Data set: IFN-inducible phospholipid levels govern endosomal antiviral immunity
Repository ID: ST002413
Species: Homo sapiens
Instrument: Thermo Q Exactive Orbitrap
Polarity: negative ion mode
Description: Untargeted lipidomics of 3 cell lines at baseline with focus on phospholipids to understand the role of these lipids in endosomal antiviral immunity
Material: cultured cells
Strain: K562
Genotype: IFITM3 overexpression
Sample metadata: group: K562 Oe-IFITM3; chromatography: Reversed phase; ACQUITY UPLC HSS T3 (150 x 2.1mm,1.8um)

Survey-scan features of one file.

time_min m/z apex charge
9.91 451.088 5.6e3 -
9.91 211.063 4.6e3 -
9.91 176.859 4.5e3 -
9.91 389.292 4.3e3 -
9.93 295.265 1.4e4 -
9.93 203.941 6.9e3 -
9.93 367.360 5.3e3 -
9.93 474.340 4.1e3 -
9.94 475.324 2.3e4 1
9.94 402.133 7.5e3 -
9.94 760.383 5.7e3 -
9.95 521.329 2.6e4 1
9.95 559.357 1.9e4 1
9.95 635.308 1.1e4 1
9.95 208.825 6.0e3 -
9.95 243.197 4.9e3 -
9.95 174.887 4.9e3 -
9.95 239.130 4.8e3 -
9.95 488.131 4.8e3 -
9.96 494.214 1.3e4 -
9.96 503.151 7.0e3 -
9.96 370.952 5.2e3 -
9.96 487.133 4.5e3 -
9.96 325.313 4.3e3 -
9.97 579.217 1.6e4 -
9.97 178.859 5.9e3 -
9.97 453.306 5.9e3 -
9.97 561.307 5.8e3 -
9.97 174.861 5.3e3 -
9.98 656.193 7.0e3 -
10.00 279.165 5.9e3 -
10.02 778.577 7.3e3 -
10.02 223.029 6.3e3 -
10.03 167.082 6.4e3 -
10.03 325.152 6.0e3 -
10.03 353.201 5.9e3 -
10.04 180.879 9.0e3 -
10.04 161.936 6.6e3 -
10.04 356.936 6.5e3 -
10.04 517.217 6.2e3 -
10.04 725.516 6.1e3 -
10.04 474.311 5.8e3 -
10.04 342.200 5.8e3 -
10.04 816.579 5.8e3 -
10.04 152.035 5.5e3 -
10.04 474.287 5.3e3 -
10.05 790.555 1.2e4 -
10.05 599.252 1.0e4 -
10.05 493.366 9.9e3 -
10.05 806.593 7.5e3 -
10.05 291.009 6.8e3 -
10.05 201.113 6.5e3 -
10.05 781.573 6.3e3 -
10.05 596.135 5.4e3 -
10.05 385.173 4.7e3 -
10.05 203.033 4.5e3 -
10.07 527.397 1.7e4 -
10.07 697.492 1.4e4 -
10.07 270.976 8.6e3 -
10.07 571.385 6.7e3 -
10.07 699.500 6.5e3 -
10.07 797.404 6.3e3 -
10.07 220.955 6.2e3 -
10.07 616.322 5.8e3 -
10.07 209.823 5.8e3 -
10.07 240.970 5.5e3 -
10.07 533.139 5.4e3 -
10.07 156.990 4.9e3 -
10.09 638.182 9.0e3 -
10.09 275.931 7.6e3 -
10.09 684.319 6.5e3 -
10.09 209.155 4.5e3 -
10.12 708.530 6.7e3 -
10.12 383.191 6.7e3 -
10.12 423.163 4.5e3 -
10.13 219.978 8.1e3 -
10.13 203.941 7.4e3 -
10.13 857.679 6.8e3 -
10.13 370.952 5.5e3 -
10.13 153.923 5.2e3 -
10.15 489.192 8.2e3 -
10.15 239.166 7.0e3 -
10.15 355.113 6.9e3 -
10.15 311.136 6.8e3 -
10.15 180.943 5.7e3 -
10.15 250.146 5.1e3 -
10.15 162.939 5.0e3 -
10.16 237.951 1.1e4 -
10.16 844.610 5.8e3 -
10.16 158.978 5.3e3 -
10.16 339.328 5.2e3 -
10.16 474.340 5.1e3 -
10.16 846.662 4.5e3 -
10.18 519.350 2.6e4 1
10.18 543.361 1.9e4 -
10.18 497.302 6.7e3 -
10.18 157.011 5.3e3 -
10.18 169.098 4.7e3 -
10.19 585.401 1.4e4 -
10.19 412.122 5.8e3 -
